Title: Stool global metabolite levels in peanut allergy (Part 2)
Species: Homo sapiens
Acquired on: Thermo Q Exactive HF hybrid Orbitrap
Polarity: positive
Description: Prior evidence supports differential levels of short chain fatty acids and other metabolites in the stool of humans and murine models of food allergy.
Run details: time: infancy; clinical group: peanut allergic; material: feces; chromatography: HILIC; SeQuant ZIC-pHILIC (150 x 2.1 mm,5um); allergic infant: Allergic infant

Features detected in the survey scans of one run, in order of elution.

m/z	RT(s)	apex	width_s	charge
178.108	348	2.4e5	22	-
245.102	348	2.4e5	14	-
201.087	348	2.4e5	23	-
236.184	348	2.0e5	51	-
571.685	348	1.8e5	15	-
598.231	348	1.7e5	16	-
226.291	348	1.7e5	30	-
210.113	348	1.5e5	14	-
557.012	348	1.4e5	29	-
314.171	348	1.4e5	15	-
314.091	349	7.4e5	25	1
227.042	349	6.6e5	19	-
188.071	349	5.3e5	26	-
84.045	349	3.8e5	38	-
393.185	349	2.2e5	26	-
233.150	349	1.9e5	13	-
244.118	349	1.9e5	28	-
334.129	349	1.8e5	23	-
313.140	349	1.6e5	18	-
327.085	349	1.6e5	10	-
264.637	349	1.4e5	13	-
249.085	351	1.1e6	26	-
196.083	351	6.0e5	19	-
327.023	351	3.1e5	16	-
248.133	351	3.0e5	10	-
144.066	351	2.6e5	8	-
219.134	351	2.6e5	17	-
253.150	351	2.2e5	13	-
476.181	351	2.1e5	30	-
534.233	351	1.9e5	25	-
542.335	351	1.7e5	16	-
598.239	351	1.7e5	11	-
393.188	351	1.6e5	23	-
606.220	351	1.6e5	21	-
70.066	351	1.6e5	26	-
266.159	352	2.5e5	48	-
138.055	352	2.4e5	16	-
247.166	352	1.6e5	16	-
416.204	352	1.5e5	14	-
134.081	354	5.6e5	20	-
229.107	354	4.8e5	29	-
267.167	354	1.7e5	16	-
284.097	354	1.5e5	27	-
327.087	354	1.4e5	27	-
81.034	354	1.4e5	18	-
268.128	355	6.5e5	21	-
109.029	355	5.6e5	21	-
235.119	355	4.9e5	13	-
503.276	355	4.7e5	58	-
436.253	355	3.8e5	33	-
284.114	355	3.0e5	37	-
196.145	355	2.2e5	27	-
250.129	355	1.8e5	29	-
185.093	355	1.5e5	31	-
479.224	355	1.4e5	8	-
167.057	357	3.9e5	16	-
135.102	357	3.5e5	28	-
308.034	357	3.4e5	39	-
462.206	357	3.3e5	16	1
258.094	357	2.8e5	24	-
188.038	357	2.6e5	23	-
391.209	357	1.9e5	34	-
701.274	357	1.7e5	24	-
289.139	357	1.6e5	28	-
227.039	359	5.4e5	18	-
529.297	359	4.6e5	26	-
308.231	359	4.4e5	25	-
284.111	359	3.4e5	37	-
534.227	359	3.2e5	24	-
264.091	359	2.8e5	19	-
229.119	359	2.7e5	10	-
205.090	359	2.4e5	26	-
216.087	359	1.7e5	14	-
238.093	359	1.7e5	8	-
251.078	360	8.0e5	15	1
475.178	360	7.7e5	43	-
283.139	360	7.5e5	21	1
247.130	360	7.0e5	6	-
240.123	360	6.9e5	31	-
314.094	360	6.4e5	10	1
134.082	360	5.6e5	12	-
268.130	360	4.9e5	43	-
540.191	360	4.0e5	27	-
255.087	360	3.8e5	13	-
203.103	360	3.8e5	34	-
258.096	360	3.5e5	28	-
462.211	360	3.0e5	18	1
226.119	360	2.9e5	34	-
415.217	360	2.6e5	26	-
163.133	360	2.2e5	15	-
307.120	360	1.9e5	49	-
300.170	360	1.9e5	16	2
137.046	360	1.8e5	16	-
126.055	360	1.8e5	21	-
254.103	360	1.8e5	34	-
251.113	360	1.7e5	28	-
388.152	360	1.6e5	15	-
269.132	360	1.6e5	7	-
378.197	360	1.5e5	49	-
186.076	362	9.9e5	24	-
